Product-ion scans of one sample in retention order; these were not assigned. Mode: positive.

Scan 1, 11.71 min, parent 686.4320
177.1151 67
203.0602 40
223.0017 40
271.2554 38
272.8636 94
385.1873 42
427.2245 42
451.2802 40
453.1178 71
490.2387 38
539.2835 42
554.3271 38
557.2623 40
564.9367 42
574.9622 52
622.4015 100
649.4087 52
677.4482 48

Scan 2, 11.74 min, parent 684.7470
133.0810 38
198.1392 38
213.1064 38
217.1314 46
227.1254 54
295.1151 69
355.0642 40
377.2246 69
386.1454 69
409.1315 100
415.1062 37
429.1290 44
506.8198 48
558.4955 65
582.9223 40
650.4293 44
653.9373 42
665.3344 38

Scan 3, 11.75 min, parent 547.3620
117.0908 6
121.0568 6
131.0698 7
208.1349 11
243.1801 11
263.0451 8
278.2834 6
363.3061 6
389.2103 6
403.2481 6
428.0643 6
447.2328 6
463.1906 10
477.2995 10
492.9521 9
507.3044 15
547.3549 38
547.3701 100

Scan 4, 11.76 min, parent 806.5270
281.7994 42
292.2237 43
297.8239 75
353.1978 40
418.8122 35
448.3340 40
493.1812 45
526.0898 56
592.3588 40
623.1054 32
628.7276 42
655.6881 40
657.0798 32
679.9202 33
692.9158 33
762.4922 37
788.5051 42
806.5311 100

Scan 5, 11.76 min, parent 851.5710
115.0758 5
115.9682 5
277.0872 4
401.8592 4
428.2125 4
636.9504 5
648.3599 4
681.6849 5
721.0753 5
765.9958 4
788.0278 5
833.4768 5
851.5673 100

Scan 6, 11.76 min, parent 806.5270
106.9616 48
191.1265 64
334.2443 61
363.8582 43
480.8350 52
535.7131 41
538.7893 43
559.8929 52
574.1375 86
761.1491 48
788.4156 48
793.9519 43
801.5306 100
806.5367 41

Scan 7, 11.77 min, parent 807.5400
308.1841 46
326.7137 54
374.8953 49
420.8971 46
441.7972 62
457.2770 51
461.3161 100
513.1495 46
534.2603 54
540.2211 67
585.3617 46
602.1533 72
603.7249 54
655.7603 74
745.3868 49
750.2469 46

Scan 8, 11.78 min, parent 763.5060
164.0150 13
224.1398 10
444.7404 11
522.7770 17
535.8387 17
537.1063 10
550.2596 14
584.2880 21
589.3060 11
636.4049 10
658.3682 18
695.4464 10
719.5038 49
722.3710 12
722.4781 12
740.5375 11
763.5094 100

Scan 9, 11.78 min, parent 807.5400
194.1027 23
224.2394 23
232.0892 33
267.1169 24
375.1027 21
487.1950 21
575.6318 23
663.3052 100
682.9278 26
699.5021 30
723.1299 21
768.2190 21
769.4823 21
779.5798 21
790.1877 21
790.6518 30
798.9409 38

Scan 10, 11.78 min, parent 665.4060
132.9948 57
133.8882 50
175.0989 85
189.1531 100
211.1009 61
357.3422 52
368.1178 46
369.2528 43
387.9008 48
412.1360 48
477.3227 76
497.2562 43
573.1266 54
573.8989 54
584.1865 59
591.5739 50
638.5649 43
648.1293 48

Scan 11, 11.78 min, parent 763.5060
177.1078 51
184.0688 57
277.1926 100
391.9938 54
447.1137 57
455.2486 60
460.6571 57
473.8668 63
477.0249 57
537.2669 57
548.1138 54
563.3799 71
565.6357 69
581.3872 66
615.3530 74
682.9298 60
695.2897 71
702.3704 57

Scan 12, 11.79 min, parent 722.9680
192.1862 60
204.9890 66
209.0641 100
217.0767 60
295.1550 54
386.1970 51
463.1080 51
507.3997 80
539.0149 69
539.8331 66
540.2736 60
544.4816 86
664.1262 54
677.4835 60

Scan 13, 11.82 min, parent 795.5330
394.7445 8
466.2665 5
531.3836 5
551.0045 6
571.0727 8
607.9440 7
610.7723 8
631.1083 5
670.7752 18
706.3088 5
716.4778 5
720.4729 5
729.3212 6
733.4691 16
735.5062 16
759.5208 7
778.4941 5
795.5337 100

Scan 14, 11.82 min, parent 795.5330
155.0437 56
319.2740 54
395.2004 49
400.2470 72
521.4588 49
538.7359 85
538.8014 56
588.0623 56
623.0490 56
627.7187 97
636.6779 100
661.4295 64
668.5333 64
680.3055 69
703.9153 62
728.8960 67
759.5018 54
769.4920 49

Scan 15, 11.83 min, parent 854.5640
117.0977 7
134.0840 6
372.8627 5
381.2060 4
382.8773 6
393.9314 7
538.0748 5
538.9302 5
550.1682 6
604.8850 5
606.7197 4
637.0327 5
667.9125 6
672.0366 5
750.9553 5
807.0673 5
854.5651 100

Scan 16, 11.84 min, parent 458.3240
123.9395 34
145.1092 100
177.1276 76
178.0813 53
185.1337 38
214.0059 33
243.2812 36
247.1128 36
248.1033 31
316.1595 33
343.0935 31
357.1569 33
377.3333 60
401.1268 31
412.2896 57
417.2656 36

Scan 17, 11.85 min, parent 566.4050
149.1211 31
175.1485 57
184.1159 32
189.0466 31
205.2043 31
216.1687 26
286.1202 30
286.2122 29
328.3158 27
379.1875 44
399.1869 100
412.1658 35
440.0593 45
443.7987 70
445.3311 27
465.2804 36
533.8254 34
539.9891 31

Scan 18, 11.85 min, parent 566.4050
166.0829 41
218.1942 51
225.0730 39
230.1475 39
247.1075 39
290.1719 43
292.7950 63
301.0791 39
310.3080 39
381.1873 43
388.9775 43
426.2782 59
427.2239 43
439.3094 49
443.8123 45
479.3098 100
479.3252 53
496.2839 39

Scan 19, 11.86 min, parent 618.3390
88.0504 37
288.0418 32
414.9660 29
417.2078 32
427.0617 29
446.2097 48
496.1992 40
496.2931 42
514.3496 100
547.3646 47
552.2963 32
560.1609 50
561.1279 31
561.1619 66
561.2481 32
573.0980 89
578.2712 53
591.3312 53

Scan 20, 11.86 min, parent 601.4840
105.0720 44
149.0968 61
195.0760 46
256.1731 100
292.1945 51
304.2163 98
338.9639 63
347.9774 49
391.8890 49
407.9406 49
413.2659 76
458.2643 51
543.4342 66
561.3005 49
586.9535 95
591.0466 46
591.8292 56
597.4769 54

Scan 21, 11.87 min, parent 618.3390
133.0943 14
180.9909 10
244.1766 12
252.1710 11
404.2032 9
408.2498 12
414.8565 12
491.3282 10
511.4472 14
517.2643 11
550.4540 11
559.1440 18
560.1299 40
572.3804 10
580.4696 11
600.4198 9
604.0186 9
618.3450 100

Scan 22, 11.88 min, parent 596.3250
174.1393 49
191.1326 45
200.8504 39
223.8754 43
231.0983 39
281.0405 37
282.2574 47
297.2150 57
362.2401 39
382.8588 100
383.7330 45
400.9880 41
492.1488 41
568.3093 39
569.4111 41
569.6719 49
579.5490 57
594.3889 39

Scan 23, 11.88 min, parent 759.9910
184.0779 22
444.2432 39
554.8712 23
565.5049 16
669.4395 16
678.9615 21
685.2078 21
745.7582 20
756.1610 33
759.9846 100

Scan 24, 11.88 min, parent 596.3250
133.0861 22
156.9866 24
237.1499 38
252.1921 27
269.2490 22
277.1939 100
280.0330 22
344.1713 29
347.0913 24
356.0758 27
398.4282 28
424.2873 27
510.2214 26
538.2931 24
550.3674 26
560.3669 27
561.3869 27
569.3210 33

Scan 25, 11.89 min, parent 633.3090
207.1712 40
214.0926 38
231.1270 100
244.1442 64
246.1543 33
255.1736 45
303.2406 36
309.2486 36
365.1393 35
415.4233 35
501.3686 65
530.0826 36
532.5591 38
535.1291 36
569.8920 98
586.7817 49
587.3844 71
593.1742 49

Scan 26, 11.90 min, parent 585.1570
202.0949 36
294.1822 38
301.0866 76
317.1203 75
322.8110 45
378.0532 100
390.2245 62
415.2703 38
498.8902 38
511.3053 80
523.3651 85
523.3806 81
539.3364 36
539.3568 88
545.3506 40
563.0283 44
568.1911 36
568.2953 87

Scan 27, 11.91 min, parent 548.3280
185.0432 58
185.0836 51
230.0404 56
248.8763 44
250.1389 53
263.0072 51
267.2395 53
284.8622 58
327.2224 100
329.2506 58
331.8862 56
351.2656 44
376.2925 56
406.1462 58
427.7357 46
436.1849 44
463.1859 44
466.1815 53

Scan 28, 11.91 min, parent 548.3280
100.1150 47
108.0861 48
137.1067 47
232.1694 35
248.0937 39
250.1246 47
250.1338 100
251.1414 37
261.9894 37
295.3131 35
367.1987 43
397.8241 39
417.8078 37
436.9799 39
474.1961 37
481.2873 45
501.4701 41
530.3500 43

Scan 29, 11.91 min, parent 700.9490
103.0842 100
221.1416 39
231.1947 35
243.1151 35
287.2575 31
347.1388 28
416.1751 27
431.0273 27
443.1451 30
485.9659 35
503.3367 41
531.6311 39
588.6019 28
627.4514 32
660.4019 61
678.4166 27
682.3065 31
683.0330 27

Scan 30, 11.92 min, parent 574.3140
143.1097 22
196.9020 39
217.1616 26
230.1515 61
237.1381 28
291.1903 31
295.1965 29
308.9421 28
314.0627 69
452.2575 82
465.8936 36
489.2560 23
498.4013 23
502.3966 24
513.4271 30
516.7983 100
547.3477 29
561.7068 23

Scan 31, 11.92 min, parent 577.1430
93.0734 61
107.9662 67
140.0677 61
329.2461 73
368.2250 79
373.1899 91
423.2701 85
451.9980 100
456.9847 76
479.2832 85
493.2981 91
505.2555 73
519.1339 91
536.2603 67
544.7059 76
550.2712 76
550.2957 70
559.5145 67

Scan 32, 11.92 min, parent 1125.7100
565.3593 84
754.8313 72
820.7221 74
892.5399 72
997.3265 38
1000.9519 100
1108.3212 52
1120.5291 36

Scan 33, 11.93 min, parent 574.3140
137.0201 100
149.0890 46
198.8712 39
237.1355 42
254.1381 43
291.0509 31
297.1648 30
331.1537 33
386.2470 33
400.2124 33
431.2603 76
435.3081 34
492.1984 36
495.2734 42
516.8094 39
517.3138 31
523.7945 31
526.6415 66

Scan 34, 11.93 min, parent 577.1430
147.1251 51
195.1474 35
215.0216 38
215.0637 35
247.1032 38
254.0829 44
301.0803 33
301.6809 53
352.9997 38
381.4199 40
396.8705 60
431.2947 33
449.3382 49
460.3865 38
503.3283 36
530.3660 33
541.4614 35
547.6334 100

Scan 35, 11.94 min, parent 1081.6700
133.1152 4
174.1182 3
227.2088 4
671.0391 3
698.9901 4
780.4617 4
795.5100 4
819.6718 4
929.5378 3
934.2383 22
941.8326 4
989.7293 4
1029.8701 4
1041.0044 4
1051.5381 5
1062.1869 4
1081.6573 100

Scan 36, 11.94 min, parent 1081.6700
641.4016 36
706.0477 29
785.8622 100
923.0862 32
927.4052 29
954.4578 36
985.8281 62
1036.6235 29
1037.2665 39
1076.5363 32

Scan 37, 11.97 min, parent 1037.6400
502.2773 2
654.3947 1
674.9367 1
751.4891 1
811.8562 1
866.0295 1
900.5383 1
1037.6281 100

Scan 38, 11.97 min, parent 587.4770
83.0580 25
117.0930 19
133.0845 19
225.8794 19
228.8967 26
230.0474 25
243.0155 19
250.1393 25
250.1549 100
252.1763 42
274.1516 24
329.1504 25
333.1599 21
414.2790 31
496.3216 78
544.3638 19
548.3629 18
569.4841 23

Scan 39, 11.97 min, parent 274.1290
88.0746 34
102.0916 19
121.1086 23
147.0221 21
147.0783 17
150.9159 17
156.0520 27
160.0854 41
193.0495 18
214.0799 25
220.1289 25
243.0858 24
256.2636 47
258.1383 25
258.2319 19
259.1328 100
259.1401 36
260.1404 49

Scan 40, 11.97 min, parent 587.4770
105.0342 37
146.1274 62
216.0840 37
250.1546 79
250.1631 75
307.1482 37
321.1699 42
419.8133 52
421.2440 42
448.2143 40
450.2098 42
459.1196 58
480.0230 37
527.4503 48
547.2617 40
570.4596 62
570.6161 100

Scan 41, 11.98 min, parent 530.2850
59.0638 66
121.0674 100
155.1153 94
159.1401 40
192.0501 66
214.1176 36
222.1421 38
255.9502 58
263.9452 38
291.7084 68
314.8048 66
368.2261 62
386.0085 54
424.9254 46
428.2301 40
436.2299 56
460.3878 56
484.4143 38

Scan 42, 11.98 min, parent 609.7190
165.1187 22
190.1626 41
200.1467 86
204.0579 21
283.2491 21
283.2737 100
303.2089 29
310.2867 35
311.3012 22
326.8846 25
355.0642 37
379.2989 22
439.0003 21
468.3060 59
500.4021 27
507.3285 71
516.5813 39
569.3576 33

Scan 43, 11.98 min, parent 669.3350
120.0516 23
186.1178 21
215.1435 22
261.2221 18
284.2646 39
285.2741 18
293.2050 23
313.2157 100
327.1347 77
365.1826 22
383.2062 28
391.2642 19
469.1738 19
523.4172 34
586.9979 29
631.9233 24
651.3083 27
657.5902 19

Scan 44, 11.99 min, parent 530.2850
107.0929 38
117.0425 18
153.1057 20
177.1055 18
203.0768 35
222.1449 50
223.1491 30
252.1568 18
253.2083 30
291.8839 48
337.2219 34
397.2617 100
418.1038 26
449.2102 60
463.2029 24
501.3217 23
502.2530 19
513.3560 26

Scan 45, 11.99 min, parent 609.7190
139.0836 31
283.2708 100
341.0136 43
356.0671 38
374.2184 34
394.2524 37
416.2636 49
447.1233 34
479.2877 49
485.1233 65
518.3112 32
528.0173 38
531.3927 66
555.5344 37
575.3707 52
591.6228 52
592.8732 32
603.4086 46

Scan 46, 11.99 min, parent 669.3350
117.0898 36
139.0719 32
276.0280 29
327.1336 40
327.1543 84
365.1958 98
366.1936 100
396.3236 50
430.2467 36
440.1364 37
451.7776 48
456.3326 36
465.3436 39
467.3196 48
473.2140 55
500.7114 32
549.4941 31
584.3059 44

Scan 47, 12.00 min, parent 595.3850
96.9215 50
100.0767 40
171.1398 58
214.1472 40
238.0610 38
305.9866 48
353.0990 40
353.2007 46
359.2216 50
404.1963 42
415.3257 62
448.9033 40
517.8326 60
550.4636 42
554.8497 56
563.4993 40
565.0709 62
577.4169 100

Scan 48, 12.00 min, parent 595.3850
59.0494 34
81.0345 41
135.0728 38
249.2208 34
250.0529 35
288.1831 43
307.8692 34
329.1620 33
367.1974 34
393.1068 30
415.3398 40
490.2906 28
511.2588 31
526.3309 50
533.3273 34
554.3898 41
578.4799 34
595.3837 100

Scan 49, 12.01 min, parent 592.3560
113.0622 74
247.0603 42
262.1191 42
276.9361 39
285.3293 37
315.1034 53
317.1822 49
367.1929 75
382.2133 100
410.2025 42
443.1370 49
485.4007 40
507.1980 67
509.6781 61
546.3468 44
551.3539 44
556.4584 42
566.3422 86

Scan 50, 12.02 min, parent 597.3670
128.9535 17
145.0996 22
175.1348 16
196.2047 26
210.0347 17
210.0950 16
275.1980 24
285.2973 22
367.1969 61
368.1826 18
410.9575 18
470.3040 23
487.3252 18
494.1866 22
498.3069 43
510.1714 25
584.3332 27
597.3635 100

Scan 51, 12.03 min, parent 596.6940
133.0869 51
196.1447 54
275.2075 97
279.1322 59
297.0725 49
366.2074 57
437.0507 54
444.7713 57
516.1727 49
555.8079 57
560.4166 100
573.6070 49
573.6960 54
577.9926 62
581.2816 89

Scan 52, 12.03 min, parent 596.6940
133.1048 93
233.2127 47
234.1783 47
242.1617 36
300.8329 80
360.3703 44
371.1599 38
412.8992 36
434.8956 38
435.2994 38
467.1581 36
475.1569 60
513.9763 38
516.1527 67
556.3436 100
560.3828 44
570.3435 42
577.3696 47

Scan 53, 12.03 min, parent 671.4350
146.0964 25
164.1098 15
230.1583 50
239.1505 27
373.2296 20
395.2268 23
421.1378 24
445.2734 21
459.2805 16
459.2978 100
463.2032 22
542.8146 16
657.3978 21

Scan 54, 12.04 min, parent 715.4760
89.0543 79
133.0923 100
223.1474 55
227.1331 55
266.8390 74
287.1544 58
292.8885 50
308.0536 55
355.2108 50
453.1376 58
489.3055 63
579.3400 95
603.3461 61
644.3547 79
650.0407 53
652.8677 66
697.5301 58
699.5046 71

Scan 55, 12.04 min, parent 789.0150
117.0922 6
173.1593 5
173.1677 8
174.1658 11
289.2365 6
447.2779 7
509.1022 7
551.2432 8
645.0729 5
653.4378 5
662.9774 5
748.9606 5
751.9926 7
762.1260 6
789.0186 100

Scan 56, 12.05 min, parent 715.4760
117.0881 75
282.1467 67
283.8510 50
308.1558 56
345.7130 56
436.8193 69
473.2285 56
574.4207 100
582.4782 86
609.5736 53
613.0402 64
625.3016 81
644.5060 56
647.4379 67
651.9764 53
676.2411 61
679.5016 58
697.4194 61

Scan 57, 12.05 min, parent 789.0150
101.0986 3
160.0405 4
205.1025 5
233.1681 3
246.0750 3
247.1965 4
293.1711 3
411.7368 3
553.3375 4
578.6862 7
626.9843 3
637.3153 5
648.3768 3
725.5002 12
744.5349 4
753.2846 5
771.5863 6
789.0145 100

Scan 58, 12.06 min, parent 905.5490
159.1334 2
175.1378 2
486.1184 3
502.5458 2
619.4202 3
622.2061 2
651.2576 2
658.4703 2
721.3638 2
763.1173 2
766.4969 2
782.9384 2
789.4440 2
820.3035 2
834.5950 1
887.5083 2
889.4741 2
905.5490 100

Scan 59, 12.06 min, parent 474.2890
115.0738 6
229.1654 7
240.0598 7
244.1526 4
306.1313 26
362.1911 100
363.1901 15
387.3268 4
400.2360 6
418.2563 13
433.1568 7
433.2422 9

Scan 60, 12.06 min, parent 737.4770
218.2000 28
297.8615 71
309.1449 40
375.0817 27
466.2125 34
526.3129 23
540.2879 21
603.4003 29
624.5558 28
629.6904 74
647.4197 26
648.7399 27
658.4205 23
685.4157 23
708.4163 21
737.4822 100

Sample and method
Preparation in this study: Root exudates analyzed by UPLC coupled to Xevo G2-XS Q-TOF mass spectrometer in fast DDA mode.
This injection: run type: pooled QC
Data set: CoverCrop RootExudates LCMS/MS DDA
Tags: cover crops
